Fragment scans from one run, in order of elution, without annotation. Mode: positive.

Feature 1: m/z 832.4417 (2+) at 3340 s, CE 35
508.1588/201
607.2763/864
608.2816/552
758.2288/203
758.8928/93
909.5424/123
1057.5925/568
1058.5667/1000
1059.5876/413
1157.6027/113

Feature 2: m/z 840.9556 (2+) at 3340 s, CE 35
474.5297/198
508.2437/305
607.2518/622
824.6669/173
1073.5386/1000
1074.6489/316
1172.7214/163
1174.7421/145
1320.6302/195
1437.8920/142

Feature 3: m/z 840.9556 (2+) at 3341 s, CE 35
474.2265/308
607.2559/282
654.2305/626
890.9718/344
1075.6619/471
1093.2102/1000
1117.6249/379
1133.4749/539
1149.1021/531
1180.8450/353

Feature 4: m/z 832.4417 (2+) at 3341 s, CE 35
508.2053/280
509.4219/230
607.2769/1000
608.2947/863
609.3287/560
610.3184/156
759.1773/489
1058.6807/577
1059.5629/940
1060.6646/845

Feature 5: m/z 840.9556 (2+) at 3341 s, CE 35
593.0440/252
607.2822/771
608.3823/401
813.7117/251
819.1805/547
858.0828/303
939.8151/321
1074.5552/694
1075.6520/1000
1101.1969/277

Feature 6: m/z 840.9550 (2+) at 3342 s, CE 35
358.7442/260
473.4362/265
474.5569/255
591.0009/209
608.3599/1000
653.1332/410
776.0471/541
1062.2354/316
1073.7765/571
1074.7440/332

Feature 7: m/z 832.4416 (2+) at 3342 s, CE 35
509.2150/170
607.2551/937
608.2403/877
609.2844/503
758.6176/189
909.6400/174
1058.5786/480
1059.5222/1000
1060.6257/853
1159.5593/146

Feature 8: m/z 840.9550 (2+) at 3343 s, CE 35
508.1787/460
675.3746/572
776.0215/652
776.9173/502
804.2957/460
960.0637/794
1073.4269/422
1074.5896/1000
1075.7029/594
1119.6372/818

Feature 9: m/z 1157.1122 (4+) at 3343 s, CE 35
682.4503/129
1007.5386/117
1008.5176/150
1913.7562/191
1930.3695/285
1963.9934/159
1979.6798/1000
1982.4540/564
1986.0208/99
1996.6903/180

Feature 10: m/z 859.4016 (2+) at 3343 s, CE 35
409.2314/142
475.3167/132
508.2585/309
607.3586/220
735.2612/253
784.8508/1000
785.6013/225
828.2672/118
1111.5240/933
1199.7147/295

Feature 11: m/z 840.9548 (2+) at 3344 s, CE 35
607.2639/683
608.5015/524
705.5678/506
739.8983/491
775.3979/791
977.2847/355
1024.7161/393
1045.0750/312
1073.5846/535
1075.6216/1000

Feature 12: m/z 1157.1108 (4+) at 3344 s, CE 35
682.5858/343
683.5309/294
961.4496/123
1008.7040/524
1741.1365/143
1867.7496/117
1918.0619/201
1942.8708/230
1974.1432/621
1990.8049/1000

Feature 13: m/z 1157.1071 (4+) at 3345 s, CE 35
682.4880/642
683.4376/464
1007.4844/703
1008.6431/665
1925.3826/238
1934.5999/542
1963.2698/361
1995.3109/1000
1997.0681/473
1997.6697/512

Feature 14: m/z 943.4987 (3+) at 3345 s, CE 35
1867.7151/260
1882.5953/430
1913.9412/1000
1919.2268/703
1946.5314/631
1980.9724/280
1982.2628/381
1991.6814/276
1996.2292/513
1998.7362/410

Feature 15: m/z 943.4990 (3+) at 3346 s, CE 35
1783.6951/199
1864.2301/140
1900.8490/523
1906.7343/122
1919.7990/120
1972.3075/1000
1974.5197/185
1985.7469/279
1993.4259/577
1995.9811/898

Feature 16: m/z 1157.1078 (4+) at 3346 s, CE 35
682.4003/388
1008.6353/419
1903.6154/1000
1956.3029/453
1959.2333/417
1970.6195/404
1977.7845/572
1981.7660/585
1986.3391/445
1994.3595/433

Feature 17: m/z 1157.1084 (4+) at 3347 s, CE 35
1008.6353/403
1773.9880/634
1891.5878/469
1900.4231/454
1920.9159/489
1944.0902/303
1971.6205/309
1983.0172/1000
1983.8728/244
1993.5648/455

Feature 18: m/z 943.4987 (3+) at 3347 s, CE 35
1918.0551/812
1928.7531/312
1952.2042/1000
1954.1239/326
1955.0286/423
1962.9579/890
1970.5911/372
1989.3362/468
1990.3419/701
1995.8715/899

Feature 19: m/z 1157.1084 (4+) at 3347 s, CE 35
682.4352/460
1007.5466/666
1008.5139/206
1914.1771/461
1954.4265/1000
1963.6843/206
1967.7516/952
1984.1150/150
1987.1555/589
1991.6693/150

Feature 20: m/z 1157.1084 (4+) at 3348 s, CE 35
1008.7581/70
1936.0378/186
1938.4391/1000
1962.4100/69
1978.4633/45
1989.3513/45
1997.3334/53

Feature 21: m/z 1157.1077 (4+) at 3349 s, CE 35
683.4423/290
1008.6459/508
1742.9099/281
1773.7413/296
1937.8141/533
1951.9167/236
1965.5852/343
1978.5350/202
1989.6583/1000
1997.7650/846

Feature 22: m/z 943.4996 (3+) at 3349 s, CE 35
1793.4535/485
1890.5841/511
1937.1868/868
1939.1052/742
1959.0253/773
1963.8336/716
1970.6193/1000
1973.4711/611
1978.4291/820
1991.3864/677

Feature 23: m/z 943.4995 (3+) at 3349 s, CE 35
1801.1716/221
1866.8483/149
1944.6238/412
1957.2765/327
1960.2125/767
1980.4271/1000
1986.6434/532
1989.0670/226
1993.1129/692
1999.1105/211

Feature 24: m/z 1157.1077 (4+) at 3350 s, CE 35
682.4529/622
908.5767/325
1007.5298/825
1008.6553/584
1984.6033/503
1985.4337/1000
1986.6545/328
1987.6576/858
1992.9441/351
1998.5616/329

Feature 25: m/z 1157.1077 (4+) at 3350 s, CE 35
683.5522/375
1008.5209/665
1888.6448/362
1905.7330/335
1930.8458/610
1940.9728/499
1963.6180/1000
1968.9983/560
1970.7507/307
1993.2025/465

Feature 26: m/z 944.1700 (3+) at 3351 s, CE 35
1824.5754/324
1918.7848/270
1930.8036/128
1934.0242/192
1940.9015/252
1954.2009/854
1969.3704/685
1979.5260/1000
1984.5360/611
1986.9052/192

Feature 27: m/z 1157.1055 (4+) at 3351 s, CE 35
682.3571/672
1007.5630/388
1008.6677/302
1930.7316/372
1964.7804/363
1969.0568/583
1969.7094/1000
1971.6754/344
1975.9530/289
1977.6638/866

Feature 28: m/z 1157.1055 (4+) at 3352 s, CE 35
683.5222/177
1008.6388/255
1945.7727/265
1952.8124/157
1963.5126/326
1966.9430/1000
1976.9958/235
1980.0841/176
1992.0315/577
1994.0743/183

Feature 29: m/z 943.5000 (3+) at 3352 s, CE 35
899.4854/74
1930.0593/669
1941.4138/79
1953.3019/134
1963.8439/1000
1967.8534/346
1979.5306/270
1989.0300/274
1990.3674/389
1997.7000/84

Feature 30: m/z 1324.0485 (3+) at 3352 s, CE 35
1854.3485/245
1940.6589/823
1946.7961/1000
1950.4293/333
1955.8445/416
1964.1388/240
1983.4417/333
1987.4104/798
1988.8256/263
1995.0466/170

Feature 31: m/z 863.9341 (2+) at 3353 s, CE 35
623.6364/183
670.2899/236
707.6509/335
780.1187/267
781.2230/229
789.1679/1000
1057.6786/729
1118.2869/217
1119.3925/232
1251.6464/188

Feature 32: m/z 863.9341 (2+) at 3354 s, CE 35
583.4944/395
706.5018/668
708.4797/1000
781.0886/533
829.8911/640
841.8613/743
847.3295/515
1144.7258/437
1695.1682/541
1696.4706/620

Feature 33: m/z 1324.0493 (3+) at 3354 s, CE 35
1192.3694/307
1308.7152/263
1917.0228/597
1924.1576/1000
1930.6310/222
1931.3344/428
1954.5135/521
1981.5925/355
1989.7628/277
1996.3177/643

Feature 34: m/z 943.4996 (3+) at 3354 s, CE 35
1914.3463/410
1927.6014/103
1963.7762/114
1964.7712/130
1972.9716/111
1984.5656/215
1986.6573/112
1987.6351/1000
1989.5375/435
1992.6599/159

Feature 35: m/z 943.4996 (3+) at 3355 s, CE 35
740.3279/1000
886.6024/558
894.0257/941
1032.6324/653
1033.6440/356
1045.4509/429
1057.6146/722
1939.7897/409
1972.1940/595
1987.8224/320

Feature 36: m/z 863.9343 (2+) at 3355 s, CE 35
697.3797/460
706.6768/478
779.9837/984
810.4841/505
842.2125/461
846.3596/1000
1411.9052/456
1412.9720/783
1563.2701/305
1680.0074/281

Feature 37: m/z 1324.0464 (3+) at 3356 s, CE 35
1840.2175/193
1911.4857/267
1918.8898/190
1927.1158/561
1936.8319/1000
1961.2074/190
1968.6090/342
1981.4791/551
1996.0012/196
1998.9601/419

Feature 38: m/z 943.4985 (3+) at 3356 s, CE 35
1923.7888/207
1938.0613/210
1953.3258/144
1958.0131/478
1970.0105/228
1971.3114/140
1977.5643/285
1978.3356/1000
1983.7317/144
1988.6130/567

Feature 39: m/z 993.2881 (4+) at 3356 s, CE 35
1062.3689/119
1790.5536/136
1916.2301/104
1935.6873/106
1971.2191/287
1972.1575/1000
1983.3268/796
1984.6178/329
1992.1178/273
1994.8622/235

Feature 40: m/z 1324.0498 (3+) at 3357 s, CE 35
1876.1803/66
1907.1238/176
1922.5120/268
1964.1051/79
1987.2898/1000
1992.7991/58
1995.5745/179

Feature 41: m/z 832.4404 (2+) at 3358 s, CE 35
408.4720/508
520.6078/362
733.5145/475
757.8700/541
803.4843/589
804.4465/873
814.2809/434
864.0342/1000
1057.6664/527
1452.5436/772

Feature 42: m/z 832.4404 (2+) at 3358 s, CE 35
475.3673/53
508.2216/168
583.5131/44
607.3616/845
757.8846/157
908.5915/150
1057.5662/1000
1156.5704/89
1255.4709/46

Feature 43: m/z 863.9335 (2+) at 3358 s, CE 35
707.9819/1000
809.8250/232
828.2263/178
836.5989/217
846.2099/332
847.5426/253
1018.5007/329
1253.2196/264
1413.8215/264
1675.2255/321

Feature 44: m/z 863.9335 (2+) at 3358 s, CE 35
571.2162/234
670.3707/680
671.3920/271
707.5555/154
768.0964/145
781.8547/141
789.7892/1000
908.7065/146
1057.6169/321
1058.5514/778

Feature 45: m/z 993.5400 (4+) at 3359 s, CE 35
1812.5691/84
1888.7167/144
1893.6105/74
1935.3752/270
1979.2535/78
1980.1925/1000
1990.5033/49
1992.4407/85
1996.9052/100
1999.9994/66

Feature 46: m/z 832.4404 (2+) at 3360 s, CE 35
508.2535/153
607.3313/733
757.8825/166
908.6545/67
1046.0674/110
1046.8296/59
1057.5747/1000
1156.6780/74
1189.6560/63
1255.7452/62

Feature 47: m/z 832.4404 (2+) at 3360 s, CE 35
475.3066/43
508.2608/214
607.3792/807
757.8471/119
908.4986/165
1057.5906/1000
1061.2521/40
1156.6117/107
1189.3499/87

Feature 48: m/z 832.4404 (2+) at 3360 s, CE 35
475.2537/48
508.1839/210
607.2308/784
608.3063/135
758.0469/208
908.6189/127
1057.5789/1000
1058.6505/396
1156.5654/84
1189.3965/74

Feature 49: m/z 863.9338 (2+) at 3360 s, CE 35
472.1208/91
571.3306/200
583.4693/72
670.2954/746
789.3578/421
908.5212/204
1007.5699/57
1057.6519/1000
1156.6780/192
1252.3527/75

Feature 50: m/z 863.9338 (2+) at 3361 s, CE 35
453.3756/343
706.5466/277
708.6232/247
715.4757/244
746.2162/272
836.6050/241
843.4265/268
1411.8956/352
1635.9855/1000
1671.0602/417

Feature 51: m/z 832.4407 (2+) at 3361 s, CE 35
489.1558/1000
588.4403/224
606.8946/412
607.5526/234
733.7775/424
787.0512/166
908.5961/189
1026.8833/363
1057.5232/501
1189.5470/479

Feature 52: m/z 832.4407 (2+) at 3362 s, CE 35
475.3272/50
508.1794/195
607.2570/760
757.8667/126
908.4385/127
1057.5829/1000
1156.5593/109
1189.3625/58

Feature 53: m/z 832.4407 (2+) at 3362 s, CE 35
475.2536/64
508.2767/208
607.2520/855
608.2535/172
758.1212/180
908.5803/115
1057.5620/1000
1058.6453/407
1156.5496/125
1189.3425/65

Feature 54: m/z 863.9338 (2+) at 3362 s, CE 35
571.0732/196
572.3616/250
670.2233/1000
671.2512/824
707.8746/205
789.7665/721
908.4566/233
909.5793/208
1057.5134/631
1058.6498/896

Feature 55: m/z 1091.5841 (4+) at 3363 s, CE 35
1914.6666/270
1919.5261/110
1935.3712/95
1942.0671/1000
1971.2244/103
1987.9778/283
1990.6243/878
1991.8514/197
1993.4666/385
1998.1268/178

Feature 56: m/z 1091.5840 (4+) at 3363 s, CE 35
1803.0035/420
1857.9563/423
1896.2015/573
1933.9344/709
1938.2863/824
1951.9915/753
1955.9996/517
1977.5057/1000
1988.7557/525
1997.9061/716

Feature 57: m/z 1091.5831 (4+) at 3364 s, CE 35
1650.8441/118
1893.1785/101
1895.5754/89
1912.3313/206
1936.7294/280
1943.0569/136
1950.0992/107
1962.7899/364
1969.6254/177
1982.1544/1000

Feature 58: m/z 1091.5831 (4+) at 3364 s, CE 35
1894.0818/204
1900.6281/392
1943.7626/261
1948.5577/74
1950.3439/335
1964.8405/250
1983.9833/1000
1986.9318/106
1994.9742/81
1999.4866/80

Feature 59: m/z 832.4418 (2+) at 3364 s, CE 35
489.3051/131
508.2142/207
509.2734/121
607.2635/997
608.3284/495
758.2349/176
908.6395/195
1057.6157/1000
1058.5896/824
1190.2515/146

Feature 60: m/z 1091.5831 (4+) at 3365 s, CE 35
1806.7068/239
1939.8167/288
1943.8562/459
1951.3522/1000
1960.4460/453
1974.4275/243
1986.5681/297
1991.3248/742
1996.5299/980
1997.9908/381

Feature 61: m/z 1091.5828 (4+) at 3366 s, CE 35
1911.2789/448
1912.4587/713
1918.5697/808
1941.9227/366
1942.6228/576
1974.2877/337
1982.0149/363
1983.8251/1000
1995.5580/598
1999.4388/394

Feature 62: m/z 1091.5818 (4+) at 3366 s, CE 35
1852.9799/66
1925.9276/53
1940.2877/70
1968.5769/71
1974.6913/50
1983.3080/50
1986.2960/112
1991.7780/1000
1993.4515/55
1998.3616/471

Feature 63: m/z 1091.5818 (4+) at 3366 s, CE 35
1904.2454/88
1905.8302/1000
1959.4796/141
1967.6921/234
1968.8104/114
1971.7072/85
1976.9558/567
1992.5734/273
1994.4677/399
1996.6321/102

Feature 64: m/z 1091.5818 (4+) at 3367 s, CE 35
1895.1141/293
1924.9236/159
1932.9242/1000
1937.9690/228
1939.0197/945
1969.0797/974
1977.7297/125
1991.5265/679
1998.4080/567
1999.7996/121

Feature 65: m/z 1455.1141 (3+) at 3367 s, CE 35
1820.3162/126
1899.3239/186
1908.1527/152
1915.3162/406
1933.8287/172
1950.5719/216
1957.1111/117
1975.8903/1000
1984.7257/196
1991.3645/126

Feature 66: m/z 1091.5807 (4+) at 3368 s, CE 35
1906.3069/259
1907.8073/408
1918.7906/241
1927.0471/233
1937.4666/219
1945.7897/395
1956.8137/1000
1963.3055/182
1967.9452/299
1975.3694/199

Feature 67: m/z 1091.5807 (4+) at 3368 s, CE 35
1900.0062/95
1950.6842/261
1962.5070/1000
1967.8002/818
1973.3490/920
1981.4583/296
1983.9618/183
1986.5748/61
1996.9021/169
1998.2208/224

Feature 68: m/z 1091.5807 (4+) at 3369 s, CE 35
1876.3864/174
1920.2897/455
1929.1249/135
1958.8329/384
1962.9138/623
1966.1223/95
1972.9469/1000
1978.0902/435
1979.3263/282
1998.0924/510

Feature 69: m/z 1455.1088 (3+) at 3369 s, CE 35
1843.8958/63
1924.5541/54
1936.7806/63
1947.6571/51
1981.2035/236
1988.0564/101
1990.5544/1000
1991.7159/306
1999.3020/41

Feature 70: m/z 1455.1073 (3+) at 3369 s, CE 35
1060.4380/67
1723.2850/96
1895.0812/610
1980.7740/117
1988.5994/370
1992.0564/597
1995.9332/121
1996.8683/1000
1998.2634/145
1999.4667/90

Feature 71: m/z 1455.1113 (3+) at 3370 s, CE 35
1837.7981/149
1843.6715/119
1873.1956/145
1944.3324/203
1959.3612/152
1964.6941/182
1979.0680/345
1989.3495/705
1992.7009/185
1994.5665/1000

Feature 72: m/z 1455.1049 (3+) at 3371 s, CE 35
1059.5319/320
1774.8290/256
1878.7614/284
1911.4940/577
1929.3820/234
1934.8195/258
1959.2853/384
1967.3060/611
1984.3458/419
1999.3165/1000

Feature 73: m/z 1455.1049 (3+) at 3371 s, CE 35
1822.8561/298
1879.3265/197
1899.6617/74
1915.2086/120
1930.2234/84
1936.7556/93
1961.9226/224
1963.4309/73
1975.6581/1000
1979.0211/234

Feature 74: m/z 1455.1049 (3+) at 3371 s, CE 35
1906.4392/413
1918.5496/75
1945.9812/263
1953.6139/66
1959.8416/149
1976.0931/55
1985.3607/126
1994.8817/1000
1996.8175/355
1997.5042/338

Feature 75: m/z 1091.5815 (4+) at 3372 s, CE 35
1899.6996/78
1954.8260/120
1961.6178/50
1967.1755/1000
1978.0817/361
1991.9286/201
1996.4978/214
1997.7882/56
1999.5680/83

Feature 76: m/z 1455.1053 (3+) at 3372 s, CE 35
1866.4872/160
1885.1927/78
1886.1082/73
1892.1432/1000
1910.0585/105
1944.8636/70
1951.2030/174
1964.1884/65
1971.5997/344
1974.3021/95

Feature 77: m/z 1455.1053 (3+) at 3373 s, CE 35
1930.0168/270
1940.1598/200
1953.5950/85
1966.3253/76
1979.5538/110
1984.3942/1000
1987.6583/221
1991.0154/104
1991.6926/92
1995.2736/389

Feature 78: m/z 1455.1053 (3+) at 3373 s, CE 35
1752.3553/248
1836.8049/595
1952.7064/736
1953.9117/231
1962.2050/768
1966.0613/503
1967.1771/1000
1969.9159/393
1970.7488/793
1986.6722/623

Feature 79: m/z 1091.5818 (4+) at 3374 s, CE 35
1771.0653/133
1905.7543/181
1940.0695/92
1951.6356/87
1956.9758/1000
1959.8440/392
1970.3376/55
1973.1808/59
1984.7556/127
1988.2372/344

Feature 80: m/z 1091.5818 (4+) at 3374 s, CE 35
1903.2668/91
1925.0579/115
1926.9377/87
1937.9832/107
1958.2990/1000
1970.9143/95
1974.0818/188
1978.0769/612
1979.3376/481
1989.5018/546

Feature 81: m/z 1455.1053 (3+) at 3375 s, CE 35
1060.5665/53
1423.5568/55
1811.8215/129
1855.9923/137
1926.7543/73
1968.9926/182
1976.2177/545
1981.0496/99
1987.6495/123
1988.9275/1000

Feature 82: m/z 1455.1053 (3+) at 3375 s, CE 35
1893.2435/47
1894.5350/55
1903.8708/84
1935.1584/58
1975.2235/68
1985.1190/75
1995.2408/1000
1998.5554/421
1999.5769/172

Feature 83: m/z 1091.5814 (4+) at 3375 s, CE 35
1054.8448/214
1839.6541/515
1850.1287/176
1892.0833/975
1948.4788/282
1960.8616/1000
1961.4850/211
1964.6364/207
1972.0897/138
1996.8212/669

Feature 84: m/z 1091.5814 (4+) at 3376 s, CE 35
1915.4916/71
1947.8298/58
1949.6202/1000
1953.8167/78
1958.1061/612
1963.2787/76
1971.3436/738
1973.4690/108
1977.0731/125
1992.4530/263

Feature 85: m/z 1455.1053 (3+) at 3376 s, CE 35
1899.8182/377
1942.8292/1000
1968.0355/755
1970.0077/337
1973.6687/893
1982.8768/681
1987.6306/681
1989.6906/582
1997.7809/597
1999.4557/904

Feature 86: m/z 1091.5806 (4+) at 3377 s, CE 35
1852.5983/90
1955.1681/76
1961.9532/1000
1963.8739/67
1981.1370/241
1994.5743/601
1996.3600/434

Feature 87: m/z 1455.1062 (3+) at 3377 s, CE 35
1922.8221/389
1941.6552/616
1946.2126/120
1971.2633/1000
1972.2303/328
1974.8746/357
1986.6072/624
1987.5300/206
1992.6902/165
1994.2086/298

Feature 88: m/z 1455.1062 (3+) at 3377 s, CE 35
1784.4958/53
1881.3497/124
1899.1101/50
1910.0023/184
1930.7826/126
1972.1840/587
1982.2180/47
1983.5804/239
1988.2452/455
1997.6311/1000

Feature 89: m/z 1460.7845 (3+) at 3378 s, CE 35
1804.7665/155
1890.8590/214
1892.8905/119
1899.3943/276
1910.6868/114
1950.0851/130
1953.9276/1000
1979.5394/141
1991.9690/300
1994.2581/250

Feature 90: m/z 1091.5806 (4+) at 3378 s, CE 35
1815.7308/315
1882.8937/389
1917.0085/219
1921.7292/248
1941.8365/284
1951.1995/1000
1968.4340/556
1969.7517/522
1976.7601/539
1997.5931/817

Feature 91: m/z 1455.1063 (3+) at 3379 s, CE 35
1888.1970/134
1927.8119/80
1933.6429/157
1938.6085/198
1954.8424/632
1967.0222/218
1974.1467/1000
1985.5393/148
1989.9835/80
1999.7806/166

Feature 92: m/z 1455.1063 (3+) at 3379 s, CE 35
1877.0315/134
1889.8557/160
1901.1180/401
1913.4115/126
1943.6520/240
1946.4354/1000
1972.2943/260
1980.4149/210
1985.5590/545
1996.1171/516

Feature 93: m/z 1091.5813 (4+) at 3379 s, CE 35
1785.1165/195
1904.3575/249
1940.5955/624
1949.2860/253
1952.3976/203
1969.6573/740
1970.2811/133
1981.1360/1000
1990.9196/170
1998.6472/301

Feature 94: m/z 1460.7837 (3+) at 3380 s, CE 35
1771.4270/72
1885.3572/114
1918.6868/80
1954.8339/696
1962.6727/122
1964.6169/1000
1976.3036/111
1980.2820/165
1981.3534/122
1990.2145/129

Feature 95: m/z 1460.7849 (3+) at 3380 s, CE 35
1762.9915/212
1868.3562/1000
1878.6617/209
1942.9343/364
1955.1604/724
1966.0702/214
1978.8871/719
1979.5734/509
1990.7781/683
1997.4115/213

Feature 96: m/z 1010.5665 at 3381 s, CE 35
512.2040/642
584.4044/184
595.7131/562
660.1301/505
684.6037/300
778.3162/223
791.9485/1000
810.9316/503
936.7725/472
983.0347/590

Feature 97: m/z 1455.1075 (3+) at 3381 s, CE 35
1556.2832/304
1599.3092/253
1862.4325/354
1894.6887/291
1928.7343/1000
1932.8844/280
1963.9646/568
1975.4342/285
1977.1433/200
1999.4041/410

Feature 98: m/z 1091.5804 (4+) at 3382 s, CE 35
1820.7615/371
1861.3967/420
1925.8414/301
1950.0232/322
1964.7151/1000
1970.4011/280
1987.6750/219
1989.0504/282
1997.3289/228
1998.7587/254

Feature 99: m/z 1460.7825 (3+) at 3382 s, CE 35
1890.1422/608
1929.0006/206
1952.8063/69
1958.4431/116
1969.5692/184
1973.2419/92
1974.7853/1000
1978.2185/185
1993.3221/530
1997.7913/397

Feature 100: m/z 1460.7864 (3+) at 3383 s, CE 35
1768.7010/597
1918.3422/279
1937.1866/323
1966.6477/1000
1978.2118/228
1982.4374/514
1987.4879/381
1988.8528/285
1993.9475/226
1995.4573/270

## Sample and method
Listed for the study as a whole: food metagenome, blank sample
Mass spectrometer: LTQ-FT (Thermo Fisher Scientific)
This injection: organism: food metagenome; food: Cheeses (processed)
Study: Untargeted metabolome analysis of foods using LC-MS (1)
